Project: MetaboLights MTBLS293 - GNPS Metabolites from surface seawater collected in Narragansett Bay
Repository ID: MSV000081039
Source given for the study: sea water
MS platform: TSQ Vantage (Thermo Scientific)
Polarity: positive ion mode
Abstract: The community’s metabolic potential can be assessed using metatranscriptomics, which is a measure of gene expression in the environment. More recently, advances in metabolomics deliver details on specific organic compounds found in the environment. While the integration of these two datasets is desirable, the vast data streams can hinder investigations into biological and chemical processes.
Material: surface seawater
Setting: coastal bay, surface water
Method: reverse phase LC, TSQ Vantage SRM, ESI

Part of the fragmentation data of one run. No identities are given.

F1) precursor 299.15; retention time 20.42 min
M/Z;int
165.074;100
281.183;76
263.258;40
134.964;19
185.120;12
171.102;11
129.027;11
147.139;11
253.315;10
257.158;9
239.105;7
199.153;7
197.140;7
158.977;7
157.150;6
271.116;4
145.179;4
245.023;4
221.071;4
207.208;4
282.108;4
169.187;4

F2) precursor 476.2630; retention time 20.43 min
M/Z;int
433.089;100
459.126;83
441.328;49
416.330;35
343.141;29
431.226;26
457.968;23
460.105;22
449.179;20
239.064;19
182.186;19
396.237;17
439.174;13
279.285;11
251.112;11
468.166;10
344.989;10
289.117;10
207.114;9
327.295;8
214.001;8
299.025;6

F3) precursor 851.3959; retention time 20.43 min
M/Z;int
437.165;100
815.461;16
751.389;13
488.966;12
662.972;12
833.670;11
793.817;9
791.232;9
575.425;8
419.833;7
832.235;6
503.453;5
767.364;4
437.667;1

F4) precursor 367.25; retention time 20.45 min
M/Z;int
349.279;100
331.237;31
350.195;29
233.279;19
219.042;12
234.156;9
265.108;6
295.075;6
278.255;6
226.157;5
286.256;5
150.973;5
217.233;5
317.168;5
169.106;4
161.116;4
200.904;4
331.983;4
325.990;4
329.191;3
235.158;3
262.219;3

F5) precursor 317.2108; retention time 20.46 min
M/Z;int
299.122;100
281.069;24
187.104;16
263.239;10
203.211;10
144.990;7
237.102;6
189.212;5
207.128;5
276.018;4
118.923;4
154.856;4
137.056;4
285.158;4
271.164;3
211.040;3
158.936;3
163.163;3
184.899;3
233.156;3
239.216;3
225.192;3

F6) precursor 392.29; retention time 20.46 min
M/Z;int
148.866;100
149.902;42
280.007;28
278.913;25
167.011;23
325.283;6
375.119;6
373.992;5
167.975;4
351.226;4
355.124;4
360.041;3
297.679;3
261.167;2
219.235;2
259.750;2
383.182;2
356.255;2
346.284;2
132.142;2
347.411;2
261.771;1

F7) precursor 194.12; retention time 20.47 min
M/Z;int
165.979;100
152.873;21
179.074;19
134.889;8
57.947;3
173.014;1
151.844;1
151.108;1
137.980;1
148.015;1

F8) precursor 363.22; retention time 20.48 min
M/Z;int
345.152;100
313.102;38
327.012;32
295.026;32
331.126;20
317.320;17
247.138;10
187.022;8
249.202;7
205.128;5
199.229;4
161.152;4
285.203;4
353.863;4
177.002;4
226.865;4
288.879;4
346.403;4
342.059;4
305.213;4
303.101;4
316.375;4

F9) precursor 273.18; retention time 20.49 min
M/Z;int
255.150;100
227.925;97
133.018;47
167.167;45
199.125;24
213.004;24
241.057;22
104.861;15
185.158;12
249.859;12
215.139;9
230.771;8
245.058;8
120.935;7
119.100;7
173.069;7
232.101;6
222.255;6
216.968;5
209.188;5
211.175;5
227.173;4

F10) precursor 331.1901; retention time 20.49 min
M/Z;int
315.128;100
297.135;55
149.116;16
261.112;16
245.149;12
298.238;12
287.305;9
251.207;9
192.146;8
221.021;8
255.080;7
301.332;7
185.103;6
275.328;5
201.239;5
163.028;5
229.060;5
283.066;4
191.232;4
187.017;4
119.142;4
317.907;3

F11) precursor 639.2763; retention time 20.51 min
M/Z;int
621.237;100
353.132;40
585.307;38
569.168;28
352.257;24
603.302;24
579.177;23
351.089;21
382.139;20
430.331;14
341.360;13
607.445;12
592.970;12
370.953;10
570.690;10
452.225;9
619.667;5
474.206;5

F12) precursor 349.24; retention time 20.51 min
M/Z;int
331.141;100
313.123;23
299.125;12
316.945;8
303.243;7
281.191;6
295.174;6
263.189;4
289.269;3
249.214;3
145.086;3
234.993;2
332.112;2
221.058;2
128.915;2
130.917;2
279.196;2
173.080;2
267.193;2
154.959;2
343.903;2
219.232;2

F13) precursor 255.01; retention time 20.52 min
M/Z;int
87.911;100
237.080;57
213.027;21
130.090;15
199.087;12
226.198;10
133.042;9
211.111;9
219.076;8
236.113;8
209.158;7
195.177;6
149.103;5
156.880;5
123.041;5
121.142;4
240.090;4
175.034;4
212.254;4
119.055;3
205.122;3
198.174;3

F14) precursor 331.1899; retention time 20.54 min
M/Z;int
313.143;100
295.131;29
299.105;19
187.116;10
267.070;10
277.332;9
285.233;7
271.204;6
173.174;6
281.185;6
185.146;5
217.109;5
249.145;5
203.155;5
253.134;4
199.101;4
183.068;3
201.108;3
257.201;3
159.092;3
104.970;3
230.929;3

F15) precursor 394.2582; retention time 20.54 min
M/Z;int
341.148;100
187.071;90
352.305;70
240.882;65
365.936;56
353.088;53
288.150;53
350.870;44
369.152;38
294.115;35
281.024;32
265.121;31
282.327;29
307.033;26
313.359;21
370.449;21
318.351;19
323.159;18
334.258;17
228.954;17
322.111;17
324.899;15

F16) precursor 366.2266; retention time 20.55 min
M/Z;int
313.130;100
331.185;70
295.178;54
249.110;32
187.037;24
267.145;22
277.114;22
185.081;17
285.230;14
247.093;14
159.153;14
169.092;14
259.194;13
183.175;13
203.214;11
225.031;11
235.084;11
201.039;11
325.171;11
349.213;10
261.233;9
173.014;9

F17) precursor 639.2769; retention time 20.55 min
M/Z;int
622.080;100
605.216;37
443.196;25
331.269;16
616.399;11
369.204;6
371.111;5
287.282;5
332.133;4
594.200;4
608.135;4
583.216;4
581.221;4
425.875;3
408.250;1

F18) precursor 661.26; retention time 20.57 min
M/Z;int
507.262;100
339.095;26
569.280;17
643.198;14
321.043;13
644.475;5
587.412;2
380.018;2
345.181;2
550.927;2
489.094;2
508.316;2
513.336;1
441.498;1
347.110;1
344.325;1

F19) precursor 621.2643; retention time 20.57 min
M/Z;int
305.156;100
603.163;63
317.116;52
529.307;33
602.080;25
303.261;21
584.936;19
475.258;15
564.877;12
339.220;12
281.079;12
567.335;11
561.212;9
213.090;9
511.188;8
419.120;8
227.132;8
501.073;7
415.187;7
364.908;7
409.175;6
230.764;5

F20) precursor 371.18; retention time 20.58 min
M/Z;int
353.152;100
325.144;74
258.939;71
146.935;47
241.084;26
129.039;25
315.130;18
327.348;16
328.184;12
167.080;11
279.259;10
307.214;10
311.108;9
231.019;8
287.034;8
339.320;8
359.430;8
343.397;7
350.244;7
335.297;6
235.217;6
251.179;5

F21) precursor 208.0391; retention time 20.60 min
M/Z;int
190.137;100
166.887;99
187.023;50
148.940;37
147.128;36
195.885;23
152.100;15
125.997;13
121.124;10
161.950;9
179.070;9
197.034;8
113.041;6
100.951;6
184.868;6
134.125;5
123.122;4
151.126;4
153.199;4
192.000;3
150.083;2

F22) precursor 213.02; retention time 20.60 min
M/Z;int
170.157;100
166.857;93
195.092;58
171.075;40
185.088;19
152.101;18
171.864;15
87.933;14
119.024;12
191.983;10
94.928;7
163.106;6
157.101;5
198.150;4
153.169;4
194.083;4
82.889;4
117.121;3
121.148;3
197.114;3
96.978;2
196.119;2

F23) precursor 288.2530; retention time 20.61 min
M/Z;int
105.987;100
227.129;45
88.009;17
270.202;17
267.738;1
246.138;1

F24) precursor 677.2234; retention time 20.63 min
M/Z;int
523.132;100
287.141;82
585.155;67
275.100;48
347.034;21
659.122;21
447.260;18
355.032;17
621.223;16
514.545;13
337.065;6
630.368;6
561.114;6
292.977;6
652.351;5
513.408;5
383.398;5
578.802;5
603.161;4
515.234;4
545.262;4
239.162;3

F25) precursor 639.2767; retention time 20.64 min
M/Z;int
623.263;100
604.953;49
575.307;47
564.662;24
352.934;19
439.316;15
515.281;13
364.115;10
523.041;9
559.629;8
580.299;7
590.945;7
594.891;6
507.216;4
585.083;3

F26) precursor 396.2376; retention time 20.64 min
M/Z;int
345.159;100
380.738;56
363.073;52
277.193;41
327.145;35
380.104;31
247.095;23
331.127;23
295.297;21
313.261;20
335.175;18
161.061;16
249.133;16
309.110;10
346.803;10
233.069;10
357.304;9
215.221;8
265.127;8
187.234;8
267.253;7
261.106;6

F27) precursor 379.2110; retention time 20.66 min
M/Z;int
361.042;100
347.114;59
343.047;33
329.071;24
311.048;17
217.005;13
248.929;12
231.063;9
283.249;9
319.219;8
288.940;8
219.022;8
332.914;7
325.217;7
293.112;5
301.126;5
315.104;4
299.323;4
362.100;4
370.754;4
360.319;4
247.729;3

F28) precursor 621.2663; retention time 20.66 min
M/Z;int
604.121;100
306.371;94
530.246;60
576.108;47
340.398;41
415.105;40
214.076;37
605.150;37
585.769;35
281.243;30
354.823;26
578.926;22
592.264;22
282.076;22
407.252;19
475.155;19
350.968;16
303.138;14
529.233;14
321.033;13
386.208;12
613.954;12

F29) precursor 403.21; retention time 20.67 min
M/Z;int
334.137;100
385.143;72
317.114;26
239.140;23
295.170;22
152.947;14
357.164;13
375.282;13
371.170;12
318.154;11
239.964;10
386.299;8
351.340;7
147.988;7
306.258;7
305.073;7
167.055;6
279.344;6
398.831;6
182.083;5
322.153;5
315.224;5

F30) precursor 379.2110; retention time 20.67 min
M/Z;int
363.135;100
345.127;29
265.036;20
330.893;17
170.970;14
229.137;11
358.157;10
237.228;10
270.198;10
283.167;9
293.078;8
238.908;8
335.370;7
160.856;7
233.292;7
320.353;5
365.021;5
313.001;5
349.126;5
251.038;4
337.087;4
209.119;4

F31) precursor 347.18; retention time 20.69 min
M/Z;int
329.111;100
311.227;35
217.153;27
283.294;20
285.262;18
315.197;13
201.016;12
319.024;11
301.018;8
265.212;7
293.178;7
133.177;6
219.156;6
200.168;6
297.082;5
270.751;5
211.175;4
337.768;4
225.236;3
160.977;3
249.167;3
267.157;3

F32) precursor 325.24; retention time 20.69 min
M/Z;int
154.971;100
269.069;84
251.133;38
223.186;17
268.146;17
307.185;12
197.075;7
233.200;7
212.167;4
121.130;3
141.118;2
247.304;2
205.159;1
279.216;1
139.072;1
113.128;1
214.953;1
243.149;1
292.986;1
151.022;1
231.158;1

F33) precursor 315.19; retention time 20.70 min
M/Z;int
297.141;100
185.209;29
279.282;14
201.241;14
255.249;13
241.119;9
261.143;8
159.068;8
167.030;6
195.066;6
259.107;5
237.190;5
269.292;5
114.990;5
219.209;5
172.950;4
183.216;4
129.066;4
274.103;4
142.950;4
171.035;3
231.966;3

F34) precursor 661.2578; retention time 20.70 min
M/Z;int
507.134;100
339.076;46
508.303;37
644.450;15
570.192;12
643.173;10
340.204;8
631.419;7
569.380;6
643.684;6
501.148;5
345.425;3
645.184;3
490.335;2
476.309;2
248.089;2
406.372;2
585.951;2
587.355;2
346.169;1
463.134;1
302.973;1

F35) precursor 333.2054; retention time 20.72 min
M/Z;int
317.313;100
299.130;36
199.013;15
316.782;12
281.117;10
293.131;7
288.891;6
149.146;6
235.217;6
205.048;5
189.113;4
271.149;4
219.096;4
215.158;3
247.152;3
191.006;3
303.115;3
225.004;3
296.744;3
285.153;3
276.303;3
182.999;3

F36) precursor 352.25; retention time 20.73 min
M/Z;int
299.259;100
334.220;39
316.749;28
294.287;22
335.288;20
264.331;17
271.194;13
278.251;12
275.062;11
147.068;10
219.156;9
315.372;9
231.176;9
247.214;9
197.126;8
281.279;7
282.311;7
320.265;7
242.875;6
215.006;5
140.110;5
313.750;5

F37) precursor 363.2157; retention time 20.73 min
M/Z;int
347.134;100
329.177;34
346.104;32
311.088;24
217.096;23
218.939;17
345.188;16
313.140;15
301.240;11
205.193;10
332.272;10
201.115;8
265.052;8
305.208;7
199.058;5
289.295;5
183.136;5
314.078;5
160.873;5
285.104;4
295.902;4
150.897;4

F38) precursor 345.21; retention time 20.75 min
M/Z;int
327.157;100
295.128;43
313.112;43
309.160;13
277.099;12
187.111;8
182.978;5
229.183;5
185.150;5
267.205;4
326.206;4
245.084;4
160.856;4
305.089;4
211.204;4
227.157;3
336.959;3
264.128;3
248.995;3
197.173;3
235.231;3
265.053;3

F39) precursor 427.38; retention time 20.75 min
M/Z;int
269.055;100
287.179;56
128.918;50
381.280;44
409.044;43
146.940;15
395.039;12
301.153;11
386.136;10
390.949;9
321.213;7
387.469;7
359.116;6
418.516;6
300.297;5
370.127;5
399.851;5
339.059;5
363.988;5
251.153;5
325.202;5
275.255;4

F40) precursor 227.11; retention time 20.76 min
M/Z;int
209.068;100
177.188;24
181.073;17
210.181;10
184.209;10
120.927;9
145.022;9
171.057;9
166.967;9
101.099;8
185.192;8
159.067;8
153.125;7
165.106;7
191.137;7
149.054;7
185.812;6
100.023;5
183.024;5
198.902;5
163.115;5
211.058;5

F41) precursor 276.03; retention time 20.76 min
M/Z;int
234.897;100
180.840;64
257.164;61
169.960;56
258.177;50
233.273;35
215.187;32
175.113;30
173.140;20
240.257;18
247.123;18
105.063;14
197.144;14
201.142;14
217.229;13
215.949;13
167.946;12
212.923;11
245.142;11
121.035;11
247.860;11
133.139;10

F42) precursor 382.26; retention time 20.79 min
M/Z;int
347.022;100
364.874;73
364.125;55
329.158;18
365.876;10
341.228;8
269.227;8
305.298;8
345.884;7
279.083;7
373.182;7
218.979;7
253.229;6
275.317;5
261.199;5
248.115;4
254.007;4
171.094;4
367.895;3
251.315;3
265.121;3
113.997;3

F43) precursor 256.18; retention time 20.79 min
M/Z;int
212.083;100
211.073;76
238.067;64
197.048;28
213.059;27
198.086;25
237.149;22
200.158;19
214.181;17
199.145;15
196.105;15
141.176;15
87.988;13
96.956;13
130.100;12
239.052;11
169.138;9
214.887;8
157.110;7
186.082;6
185.132;6
169.995;6

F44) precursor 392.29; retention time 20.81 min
M/Z;int
148.973;100
149.970;89
280.039;62
167.037;36
261.711;25
168.012;20
279.014;19
374.214;13
332.129;9
274.815;9
383.410;8
306.075;6
375.441;6
301.230;5
257.002;5
218.121;5
309.173;5
325.376;5
333.945;5
255.230;4
355.973;4
374.767;4

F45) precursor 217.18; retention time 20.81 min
M/Z;int
199.051;100
174.968;23
175.861;20
185.110;19
171.041;15
189.121;13
156.938;10
145.165;9
119.156;6
159.102;6
149.021;4
134.925;4
127.127;4
199.941;3
80.947;3
147.022;3
201.995;3
173.158;3
161.050;2
155.137;2
181.140;2
122.890;2

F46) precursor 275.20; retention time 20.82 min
M/Z;int
257.049;100
239.151;53
215.110;35
173.114;18
167.918;15
219.247;14
255.054;12
211.220;11
168.996;10
200.900;10
185.208;10
193.065;10
207.048;10
182.994;9
213.221;9
197.122;8
217.244;8
158.906;8
123.077;8
234.095;8
257.932;7
191.150;7

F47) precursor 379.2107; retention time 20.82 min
M/Z;int
362.343;100
271.062;89
363.036;58
327.250;54
348.143;52
330.977;48
338.995;47
298.274;37
285.074;36
303.943;33
345.396;26
324.396;22
311.970;20
310.096;17
317.164;14
168.066;13
131.068;11
253.090;10
233.123;10
314.382;9
220.275;8
265.881;7

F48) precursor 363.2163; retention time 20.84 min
M/Z;int
345.081;100
327.101;34
313.097;28
331.164;24
295.182;23
277.213;16
162.974;12
317.051;10
285.285;10
333.269;9
303.201;9
176.983;8
169.044;6
348.001;6
261.124;6
187.206;5
227.003;5
263.279;5
247.041;4
217.029;4
117.081;4
279.298;4

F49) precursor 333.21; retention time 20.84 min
M/Z;int
315.104;100
149.166;74
287.095;46
273.143;36
214.986;29
297.256;25
315.914;14
274.329;13
240.289;13
255.240;10
321.154;10
277.298;10
220.865;9
174.921;9
230.998;8
299.236;7
288.034;7
119.070;5
135.099;5
281.115;5
263.989;5
133.072;4

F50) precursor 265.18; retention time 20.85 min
M/Z;int
247.098;100
229.167;16
233.131;14
211.097;11
129.013;8
219.125;7
222.960;7
215.012;7
187.126;6
161.005;5
143.114;5
167.186;4
153.099;4
131.014;4
145.036;4
205.117;4
120.902;3
100.018;3
149.118;3
237.240;3
191.046;3
195.014;3

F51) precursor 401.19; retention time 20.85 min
M/Z;int
153.024;100
371.202;72
383.434;44
230.937;22
366.317;22
271.237;21
263.050;19
284.942;17
269.785;16
355.159;13
167.191;12
303.297;11
283.350;10
337.114;10
355.826;9
255.309;9
291.079;9
323.306;9
305.124;8
137.091;8
351.282;7
308.945;7

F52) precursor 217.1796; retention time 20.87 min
M/Z;int
200.081;100
177.019;69
111.858;27
201.216;25
176.201;12
197.040;11
88.028;11
122.059;11
145.887;11
152.066;8
158.198;8
160.001;8
147.131;7
111.065;5
187.201;5
106.944;5
93.997;4
203.170;4
189.816;4
99.989;4
162.115;2
95.132;2

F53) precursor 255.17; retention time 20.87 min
M/Z;int
237.086;100
211.148;75
87.908;60
197.124;48
199.035;23
213.200;22
141.078;9
212.252;8
195.088;8
96.902;7
209.254;7
171.149;6
184.994;5
157.122;5
169.178;5
159.100;4
119.037;4
143.005;4
109.129;3
173.059;3
123.127;3
183.057;3

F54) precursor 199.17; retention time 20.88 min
M/Z;int
111.033;100
157.917;29
68.987;14
181.173;13
83.011;6
182.184;6
107.904;6
98.050;5
96.985;5
107.051;4
73.944;3
157.031;3
80.875;3
110.092;3
125.124;3
129.162;2
84.063;2
143.035;2
94.053;2
145.142;2
79.916;2
114.003;2

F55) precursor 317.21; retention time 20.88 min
M/Z;int
299.129;100
281.221;28
317.208;17
257.268;10
215.192;10
263.244;8
239.070;8
197.057;8
187.177;7
243.138;7
271.269;7
285.061;6
173.144;5
300.323;5
135.100;5
221.143;5
297.204;5
161.124;5
175.086;5
227.186;5
273.142;4
296.178;4

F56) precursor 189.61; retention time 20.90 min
M/Z;int
169.006;100
147.906;25
171.122;25
157.089;16
144.915;16
149.041;13
129.043;13
172.080;12
119.072;9
160.991;9
174.207;5
173.145;5
105.075;4
146.947;4
80.988;2
143.123;1
117.105;1

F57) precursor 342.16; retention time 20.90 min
M/Z;int
301.196;100
324.252;56
297.254;40
323.727;29
217.207;21
323.133;19
298.315;17
243.132;13
296.298;12
121.984;10
230.252;8
327.284;7
161.172;7
282.896;6
244.155;6
279.306;6
325.054;5
285.053;5
214.160;5
314.035;4
272.042;4
310.677;4

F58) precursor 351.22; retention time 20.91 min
M/Z;int
333.168;100
315.163;70
301.195;25
198.912;19
283.146;18
319.068;12
142.993;10
180.938;8
265.184;6
147.078;5
305.328;5
289.253;5
229.034;5
175.147;4
161.048;4
321.226;4
110.925;3
276.114;3
316.109;3
292.843;3
285.186;3
247.270;3

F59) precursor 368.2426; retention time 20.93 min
M/Z;int
349.255;100
351.097;91
350.216;33
315.193;28
307.328;21
233.177;20
333.323;13
335.188;10
336.343;10
289.362;8
180.968;8
199.953;7
332.816;6
312.214;6
197.246;5
327.020;5
283.235;5
366.733;4
279.186;4
304.943;4
287.021;4
331.309;4

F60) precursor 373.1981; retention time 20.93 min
M/Z;int
265.089;100
313.038;14
316.942;13
355.071;9
337.189;7
304.020;7
266.170;7
167.074;6
305.272;6
241.071;5
281.276;5
341.322;4
199.248;4
345.329;4
210.867;4
164.015;3
358.995;3
354.213;3
276.067;3
116.982;3
237.103;3
275.230;3
